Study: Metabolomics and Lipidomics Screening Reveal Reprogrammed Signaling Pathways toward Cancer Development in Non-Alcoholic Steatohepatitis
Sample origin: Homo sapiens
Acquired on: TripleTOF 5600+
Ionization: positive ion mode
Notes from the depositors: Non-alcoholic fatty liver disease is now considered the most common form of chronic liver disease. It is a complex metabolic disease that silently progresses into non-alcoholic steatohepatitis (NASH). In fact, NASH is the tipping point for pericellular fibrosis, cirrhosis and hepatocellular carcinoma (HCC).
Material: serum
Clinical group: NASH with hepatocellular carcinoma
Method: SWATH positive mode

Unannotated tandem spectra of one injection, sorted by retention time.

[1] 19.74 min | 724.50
ProductMz,height
722.502,100
184.074,51
701.408,43
701.555,42
717.553,38
713.504,34
562.327,27
702.559,25
718.563,23
724.507,22
714.502,21
712.435,20
717.412,19
706.493,19
705.467,18
708.473,17
703.442,14
705.558,13

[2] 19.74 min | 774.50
ProductMz,height
766.537,100
758.217,67
562.323,56
759.234,52
767.547,52
184.075,42
769.475,36
760.573,32
760.217,30
757.383,29
768.525,26
759.448,25
761.392,23
759.567,22
623.254,21
750.507,19
754.581,18
761.232,18

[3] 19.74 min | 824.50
ProductMz,height
810.556,100
820.588,89
562.327,85
802.597,65
821.594,55
822.586,54
811.535,48
816.564,40
800.557,39
822.507,37
814.544,37
184.072,37
803.604,36
815.632,35
817.462,33
817.637,33
803.433,33
817.544,31

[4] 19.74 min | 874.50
ProductMz,height
562.324,100
855.580,99
864.624,79
854.567,58
871.497,50
861.459,44
627.531,44
867.574,41
858.591,41
855.488,38
853.496,36
865.624,35
868.547,34
860.471,34
850.487,31
856.526,31
853.645,31
582.502,30

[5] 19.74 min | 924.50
ProductMz,height
562.327,100
922.021,54
627.543,45
908.644,39
909.261,39
886.204,39
563.330,33
912.694,32
917.052,30
912.995,29
908.267,27
868.245,25
906.987,24
907.248,24
910.602,24
902.163,24
864.282,23
911.565,23

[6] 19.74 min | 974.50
ProductMz,height
562.333,100
963.465,38
546.357,36
563.334,35
960.178,32
968.613,31
962.182,28
884.233,24
957.607,22
956.622,22
955.529,22
953.711,22
965.167,20
954.553,20
952.724,20
906.200,20
957.553,18
956.146,18

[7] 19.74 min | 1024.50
ProductMz,height
562.322,100
1010.708,44
546.351,41
1011.463,40
1018.664,37
1019.624,36
563.331,34
1014.672,31
1009.721,30
1000.675,30
1017.066,27
1008.586,27
974.160,26
658.437,24
914.150,24
1014.535,20
1020.040,20
1020.652,20

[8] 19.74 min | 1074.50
ProductMz,height
562.332,100
1067.970,53
298.352,39
563.343,38
1071.499,32
1054.313,31
1061.693,31
1051.699,29
1057.581,26
546.367,26
1062.661,25
1066.961,24
1059.626,23
1068.969,21
1067.639,21
1052.851,21
1064.057,20
1053.919,20

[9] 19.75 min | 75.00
ProductMz,height
59.049,100
69.044,19
61.032,12
60.051,10
53.002,9
60.080,7
53.038,7
55.051,5
73.064,5
51.022,4
68.049,4
72.081,4
70.064,3
56.047,3
72.044,3
67.049,3
50.014,2
65.037,2

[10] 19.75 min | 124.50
ProductMz,height
118.085,100
58.064,82
59.048,66
65.037,60
73.065,47
121.027,40
122.094,28
72.081,22
59.072,20
91.052,18
108.078,18
77.038,17
120.080,16
109.008,14
58.028,14
109.060,13
114.092,13
106.063,12

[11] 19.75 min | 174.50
ProductMz,height
158.153,100
149.022,70
73.065,25
135.105,22
135.045,22
65.037,19
170.097,17
162.111,16
59.048,15
102.089,13
163.039,13
158.093,13
171.148,12
91.054,12
57.069,12
117.059,11
171.099,11
157.084,11

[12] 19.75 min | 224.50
ProductMz,height
149.022,100
205.158,93
159.063,31
220.182,30
206.164,22
217.104,21
209.155,17
145.101,17
177.055,17
207.165,16
121.027,15
141.000,13
219.172,12
150.024,12
177.129,12
93.069,11
195.128,11
133.100,11

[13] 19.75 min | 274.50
ProductMz,height
149.024,100
150.027,15
205.086,7
74.097,6
57.070,5
256.302,4
121.028,3

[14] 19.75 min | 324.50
ProductMz,height
300.353,100
186.219,72
304.303,56
317.120,49
301.140,41
91.053,37
147.080,31
112.895,30
59.058,24
98.984,23
81.068,23
181.087,20
111.118,18
295.225,18
107.048,18
69.069,17
161.094,15
312.325,15

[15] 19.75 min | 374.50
ProductMz,height
149.024,100
371.290,26
365.269,24
349.284,24
355.078,24
358.372,23
341.093,23
163.075,23
129.054,22
365.136,21
331.266,19
112.894,19
367.280,18
329.244,18
356.264,18
167.033,17
353.264,17
357.071,16

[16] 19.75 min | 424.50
ProductMz,height
401.287,100
391.322,96
413.331,96
347.315,94
403.327,88
377.301,86
419.315,85
421.336,81
221.158,77
409.300,76
406.287,73
411.325,71
279.236,70
417.309,61
413.267,61
133.091,59
397.302,58
393.322,58

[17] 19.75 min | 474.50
ProductMz,height
463.340,100
341.020,93
445.122,87
429.091,67
457.239,67
461.336,59
447.348,57
465.355,52
446.124,42
452.373,41
445.340,40
447.122,40
441.330,38
429.339,37
147.070,36
449.354,35
411.331,34
451.282,34

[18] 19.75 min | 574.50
ProductMz,height
562.327,100
567.331,49
563.330,39
568.330,20
564.334,20
503.252,18
559.470,17
569.325,11
561.483,8
104.107,8
569.428,7
557.451,7
519.407,7
565.327,7
551.376,7
550.634,7
560.475,6
279.231,6

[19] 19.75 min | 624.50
ProductMz,height
611.355,100
610.183,53
612.353,49
617.434,38
611.184,31
355.069,30
612.180,27
613.366,26
615.436,25
619.470,20
184.073,17
613.186,16
356.070,15
618.441,14
221.084,12
562.331,11
616.184,11
603.419,10

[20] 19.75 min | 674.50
ProductMz,height
656.491,100
655.379,60
184.072,52
657.494,50
656.378,24
661.443,21
657.388,19
658.495,17
639.466,16
662.447,14
653.416,12
157.122,11
640.476,11
664.458,10
654.437,9
663.421,8
562.323,8
429.086,7

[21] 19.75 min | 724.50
ProductMz,height
722.507,100
184.076,66
701.567,54
713.501,54
717.552,44
562.330,31
700.415,24
702.426,23
715.345,22
701.419,20
712.489,19
711.533,18
711.394,18
719.546,17
703.491,17
714.538,15
716.523,15
709.411,14

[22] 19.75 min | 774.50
ProductMz,height
766.537,100
758.227,78
759.234,72
184.073,60
562.328,54
767.556,47
760.563,46
758.583,42
755.480,42
760.220,41
750.504,40
752.503,35
753.526,34
763.259,31
771.458,30
768.526,29
762.520,29
761.228,29

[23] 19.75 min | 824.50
ProductMz,height
820.589,100
562.324,75
810.558,70
800.577,52
817.640,49
812.513,46
184.074,45
817.560,42
815.628,42
803.542,38
806.579,35
802.597,35
811.555,34
563.323,32
821.592,31
804.546,29
807.519,29
811.502,28

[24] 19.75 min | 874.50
ProductMz,height
562.317,100
855.557,81
864.617,69
860.612,62
869.486,60
854.595,60
870.551,53
853.479,48
623.495,45
599.493,44
865.607,42
850.582,42
867.661,39
851.527,38
642.453,37
868.551,35
864.500,35
863.348,35

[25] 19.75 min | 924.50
ProductMz,height
562.329,100
908.619,68
627.530,49
906.643,49
754.318,48
908.258,45
921.982,44
907.273,44
798.368,40
546.357,39
905.520,39
909.561,38
866.252,37
868.243,35
912.599,32
913.612,32
692.388,32
909.627,30

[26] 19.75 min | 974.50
ProductMz,height
562.333,100
960.149,41
968.474,38
956.162,38
958.170,36
963.603,33
972.594,33
962.156,33
961.556,32
964.498,31
958.656,30
563.336,29
950.600,28
904.203,27
959.571,27
950.811,27
967.942,25
952.625,25

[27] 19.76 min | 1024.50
ProductMz,height
562.330,100
546.348,49
1010.722,43
1002.124,43
1001.674,38
563.329,36
1005.608,34
1012.625,29
1001.566,28
1009.190,27
1002.609,27
1017.673,25
1021.614,22
1012.728,22
1022.906,22
1010.608,21
1006.647,20
1016.962,18

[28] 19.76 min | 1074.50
ProductMz,height
562.326,100
1061.678,73
1060.908,61
1066.873,60
298.347,59
1067.965,57
1067.625,53
1059.603,53
1072.638,53
563.337,47
1057.688,42
1062.638,40
1059.115,39
546.352,37
1068.990,35
1068.661,35
1055.185,31
1055.708,31

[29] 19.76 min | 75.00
ProductMz,height
59.048,100
53.001,24
69.043,20
60.079,11
61.029,9
70.063,9
53.037,7
72.079,5
58.045,5
65.039,5
67.053,4
55.052,4
60.050,4
51.021,3
73.063,3

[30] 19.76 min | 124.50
ProductMz,height
118.086,100
58.064,80
65.038,47
121.027,43
73.064,34
59.048,34
114.090,30
108.081,26
59.072,23
72.080,17
107.066,17
122.095,16
77.039,15
109.009,15
116.076,13
119.086,12
93.057,12
120.083,11

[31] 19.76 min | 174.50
ProductMz,height
158.155,100
149.025,76
135.100,28
135.043,25
163.125,24
170.098,22
152.143,21
163.041,21
65.039,18
157.088,18
121.029,16
151.110,15
131.084,14
73.065,14
117.069,14
162.113,14
159.073,13
93.065,13

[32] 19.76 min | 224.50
ProductMz,height
149.025,100
205.161,72
220.182,29
159.068,15
145.104,14
177.130,13
217.110,13
121.030,12
129.067,11
91.056,11
133.102,11
219.176,10
207.169,10
173.083,10
121.102,10
77.040,9
222.119,9
209.156,9

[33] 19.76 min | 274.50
ProductMz,height
149.025,100
150.028,11
205.088,7
74.097,7
121.031,4
256.299,4
57.071,3
270.285,2

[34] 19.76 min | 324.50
ProductMz,height
300.356,100
317.118,55
186.221,43
304.302,42
301.141,41
147.080,29
307.255,19
310.310,19
181.086,18
281.248,16
112.895,15
310.247,14
91.053,14
237.149,14
303.231,13
279.231,13
313.255,13
305.255,13

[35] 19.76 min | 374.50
ProductMz,height
149.022,100
371.306,49
355.068,38
331.260,35
363.313,30
365.273,29
351.288,29
163.076,27
353.264,26
358.368,25
129.054,23
347.257,22
362.284,21
343.266,21
112.894,21
349.272,19
368.312,19
266.998,17

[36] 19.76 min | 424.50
ProductMz,height
411.331,100
414.354,97
279.236,96
401.335,90
403.326,88
397.300,85
185.122,84
347.321,83
413.343,83
419.319,72
413.262,72
401.233,71
147.074,71
387.316,69
319.279,66
271.156,66
419.270,63
149.024,61

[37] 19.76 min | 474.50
ProductMz,height
341.019,100
445.124,87
447.348,85
457.243,85
463.342,71
449.366,65
429.090,63
465.357,56
451.343,52
461.326,51
445.332,51
452.370,50
413.343,47
441.326,42
431.351,41
465.307,41
429.337,40
403.330,40

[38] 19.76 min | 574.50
ProductMz,height
562.329,100
567.331,62
563.332,34
568.331,20
564.329,20
503.254,17
559.475,17
569.324,15
560.471,10
565.334,9
569.426,8
104.108,7
550.629,7
519.405,7
551.384,7
561.312,7
561.491,6
279.235,6

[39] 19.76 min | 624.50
ProductMz,height
611.356,100
610.187,49
617.432,40
355.072,34
612.360,33
619.453,29
615.438,24
611.179,24
612.192,22
613.356,15
356.073,15
613.198,15
603.413,14
184.073,14
618.432,13
562.331,12
221.085,10
620.485,10

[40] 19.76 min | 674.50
ProductMz,height
656.494,100
655.383,64
184.074,54
657.497,45
661.442,22
656.382,16
658.490,14
639.466,13
157.122,13
429.088,12
657.379,10
662.440,10
663.441,9
654.425,7
562.337,7
653.433,7
665.435,7
659.405,6

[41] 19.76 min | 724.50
ProductMz,height
722.507,100
713.492,75
184.075,61
701.563,36
717.552,30
701.419,27
715.497,23
708.473,22
710.427,21
705.484,20
714.497,20
700.407,19
721.432,19
702.542,17
712.545,16
713.398,14
702.439,14
716.461,13

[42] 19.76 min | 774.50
ProductMz,height
766.530,100
758.212,88
767.539,55
759.544,54
184.072,53
756.532,51
760.229,48
753.497,47
765.496,38
769.498,37
759.230,37
751.490,36
751.434,35
763.445,27
758.554,27
771.492,26
770.540,26
562.334,26

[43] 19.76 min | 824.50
ProductMz,height
820.590,100
802.600,68
562.322,62
801.575,54
810.561,50
821.614,45
816.580,43
822.605,43
184.073,37
815.617,34
803.436,33
814.522,32
503.264,31
819.639,31
802.203,30
298.345,30
817.531,29
804.542,28

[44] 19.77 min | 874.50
ProductMz,height
562.336,100
859.538,74
599.506,67
870.594,62
604.453,61
864.609,60
600.516,50
866.619,49
861.509,47
678.393,47
869.516,46
865.626,46
852.548,43
854.567,43
783.418,42
869.581,40
856.538,40
871.529,37

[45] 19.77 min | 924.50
ProductMz,height
562.332,100
922.008,72
628.537,58
627.529,51
921.463,48
909.529,47
692.384,47
678.413,46
909.268,45
922.705,44
920.071,42
901.553,42
922.512,41
710.327,40
912.255,39
908.262,39
920.595,36
922.201,36

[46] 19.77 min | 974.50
ProductMz,height
562.329,100
954.624,90
953.605,87
953.471,62
970.155,59
957.623,55
694.389,46
960.179,46
846.247,41
546.354,38
971.592,38
963.045,38
951.523,37
618.442,34
964.182,34
952.702,33
966.738,32
954.142,29

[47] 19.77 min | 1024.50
ProductMz,height
562.326,100
1017.647,48
1010.693,46
1016.586,35
1011.483,35
1006.568,34
546.349,33
1003.561,33
1019.597,25
547.238,24
1014.552,22
563.304,21
1022.964,21
1006.653,20
547.362,20
1020.202,19
1018.606,19
1017.556,19

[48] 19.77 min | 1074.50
ProductMz,height
562.327,100
563.328,79
298.347,57
1056.637,52
1067.962,50
1067.311,47
1051.581,47
1062.650,42
1068.633,42
1065.643,42
1054.730,42
1038.047,41
962.138,40
1064.841,40
1061.652,40
1052.672,39
942.184,35
503.243,33

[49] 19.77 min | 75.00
ProductMz,height
59.050,100
69.045,20
53.003,18
53.041,8
70.066,7
60.053,7
68.051,7
55.054,6
61.036,6
58.028,6
72.082,4
73.063,4
72.045,4
60.081,4
56.048,3
51.024,3
61.028,2
57.056,2

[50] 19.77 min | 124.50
ProductMz,height
118.084,100
59.048,67
58.064,54
73.064,52
65.037,52
121.029,42
72.081,22
122.095,20
108.077,19
91.051,18
114.090,17
119.085,16
93.058,15
59.071,14
79.054,13
77.039,12
60.047,11
109.012,10

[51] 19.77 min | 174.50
ProductMz,height
158.155,100
149.025,67
73.066,23
135.103,22
162.114,20
164.143,16
163.040,16
151.099,16
159.158,15
157.088,15
171.150,14
163.123,14
107.085,14
102.095,12
141.068,12
59.051,12
93.070,12
170.100,11

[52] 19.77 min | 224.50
ProductMz,height
149.024,100
205.160,75
220.183,36
217.108,23
177.057,21
219.177,20
129.068,19
119.088,17
159.067,16
91.056,15
93.068,13
145.100,13
156.092,12
206.167,11
69.070,11
203.145,11
107.087,11
57.071,11

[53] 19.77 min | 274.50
ProductMz,height
149.024,100
150.027,12
74.097,6
205.088,6
57.070,4
256.301,4
121.029,3
201.049,2

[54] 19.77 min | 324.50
ProductMz,height
300.352,100
317.112,76
301.140,55
304.296,39
186.219,34
147.080,28
112.895,22
321.233,19
199.165,19
302.142,18
307.236,18
295.223,17
181.086,16
305.299,16
316.279,15
57.068,14
257.215,14
297.241,14

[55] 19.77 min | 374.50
ProductMz,height
149.024,100
355.070,41
371.310,28
347.263,27
365.276,26
356.070,25
267.002,24
112.895,23
350.277,23
163.077,22
358.373,21
341.101,20
227.133,20
371.101,20
367.249,19
368.312,19
349.288,19
331.263,18

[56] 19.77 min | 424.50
ProductMz,height
185.118,100
413.342,79
421.337,78
409.293,70
411.330,66
389.344,62
401.340,61
391.318,59
413.261,58
405.344,56
403.325,55
271.162,54
397.294,54
393.307,51
387.326,50
383.298,50
149.026,49
419.311,49

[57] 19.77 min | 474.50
ProductMz,height
463.343,100
445.122,86
341.019,83
441.323,81
445.331,74
447.345,72
461.319,59
429.094,52
457.245,51
429.337,50
465.352,47
452.374,43
459.346,43
279.232,42
413.339,41
223.169,39
449.362,37
427.320,37

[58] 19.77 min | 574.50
ProductMz,height
562.328,100
567.333,67
563.333,41
568.335,25
559.475,20
503.256,20
564.325,15
569.333,15
550.623,13
561.482,12
551.372,10
279.233,10
519.406,10
104.108,9
569.428,9
565.344,8
557.458,7
561.311,7

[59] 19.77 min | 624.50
ProductMz,height
611.361,100
610.185,60
617.440,49
355.072,41
612.364,39
612.180,34
611.195,30
615.439,28
613.193,17
619.407,17
613.357,17
184.075,16
618.447,15
356.074,14
619.493,13
620.446,12
357.070,10
221.083,10

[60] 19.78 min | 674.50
ProductMz,height
656.499,100
655.386,46
184.075,45
657.502,39
656.388,20
661.444,14
157.123,11
658.490,9
639.470,9
657.369,9
429.091,8
653.451,7
665.459,7
663.419,7
659.369,6
652.388,6
662.454,6
215.166,6

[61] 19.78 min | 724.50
ProductMz,height
722.500,100
184.074,79
713.503,60
701.411,53
702.556,46
701.562,45
705.509,40
717.551,38
714.503,35
716.507,28
562.341,27
708.493,23
711.530,21
712.423,20
709.466,19
722.367,19
706.495,18
710.429,18

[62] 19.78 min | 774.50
ProductMz,height
758.227,100
767.526,61
184.072,53
759.221,51
766.540,48
760.199,47
769.412,44
758.559,40
761.578,35
562.329,34
755.484,34
713.471,31
771.493,30
281.050,28
752.583,25
751.486,23
766.478,22
759.458,22

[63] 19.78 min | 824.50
ProductMz,height
820.601,100
802.598,50
821.624,49
810.566,44
804.559,41
562.327,39
184.072,36
817.661,34
811.564,33
298.349,29
814.997,29
811.478,28
815.698,27
816.623,27
813.420,27
815.635,26
822.620,24
805.535,24

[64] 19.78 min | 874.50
ProductMz,height
864.626,100
562.324,99
870.537,85
646.446,69
869.568,67
599.496,63
678.389,59
627.534,49
660.432,45
604.480,44
870.250,44
856.543,44
702.405,44
602.485,41
868.573,40
865.395,40
860.465,40
861.566,40

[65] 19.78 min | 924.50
ProductMz,height
901.528,100
562.329,96
904.523,83
910.560,75
922.666,71
921.643,71
627.531,66
909.541,64
912.613,64
922.026,56
692.383,52
906.238,51
909.630,47
903.584,45
752.311,43
563.313,40
470.576,40
882.225,40

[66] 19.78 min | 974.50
ProductMz,height
562.316,100
953.096,83
920.165,79
960.181,77
967.615,69
958.127,59
972.132,59
954.779,58
963.580,54
468.560,50
956.550,49
961.584,47
965.606,44
956.638,44
957.653,44
971.587,42
956.152,39
963.444,39

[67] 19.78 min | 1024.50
ProductMz,height
562.330,100
546.352,73
1015.628,71
1008.631,47
946.170,45
928.223,45
1022.398,41
1018.628,41
1010.613,41
1008.780,37
1021.554,35
1004.549,35
1014.562,35
1013.523,35
563.329,32
1009.556,31
1022.883,29
1020.667,24

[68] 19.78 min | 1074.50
ProductMz,height
562.328,100
1053.715,59
298.347,58
1068.974,47
1069.738,45
1067.965,43
1051.994,42
1067.679,39
1067.568,38
1070.648,37
1066.693,34
1064.651,34
1060.804,34
1057.268,34
1054.569,32
960.146,31
1071.636,30
1072.224,30

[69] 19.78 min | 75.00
ProductMz,height
59.050,100
69.045,16
53.003,12
61.040,11
58.028,8
60.049,8
55.055,4
70.064,4
72.044,4
60.082,4
67.051,4
53.039,3
56.050,2
72.083,2
54.005,2
51.026,2

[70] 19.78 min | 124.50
ProductMz,height
118.087,100
59.050,69
73.065,40
65.039,35
121.028,35
58.066,24
114.090,23
122.096,20
59.072,18
100.077,16
108.080,14
77.039,14
93.038,14
119.085,14
107.065,13
79.054,12
109.070,12
93.060,12

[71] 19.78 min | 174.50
ProductMz,height
158.154,100
149.023,89
135.044,49
163.039,23
170.101,22
135.106,21
121.028,20
159.158,18
91.055,18
158.100,17
115.054,16
73.066,15
157.083,15
131.080,15
146.080,14
150.028,14
161.098,14
93.072,13

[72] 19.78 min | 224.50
ProductMz,height
149.023,100
205.158,82
220.182,27
206.162,20
217.111,19
145.100,19
159.067,17
177.052,17
91.055,15
177.126,15
155.075,15
221.127,14
214.090,13
129.067,13
150.027,13
219.177,13
158.027,13
207.165,12

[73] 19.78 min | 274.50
ProductMz,height
149.023,100
150.025,11
74.096,7
205.086,6
57.069,5
256.299,4
121.028,3
270.282,2

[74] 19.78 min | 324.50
ProductMz,height
300.356,100
317.117,60
301.141,52
304.303,48
147.081,38
186.223,26
313.248,24
283.266,18
112.895,16
310.315,15
91.055,15
279.231,14
307.235,13
314.325,13
311.297,13
312.330,13
183.107,12
181.085,12
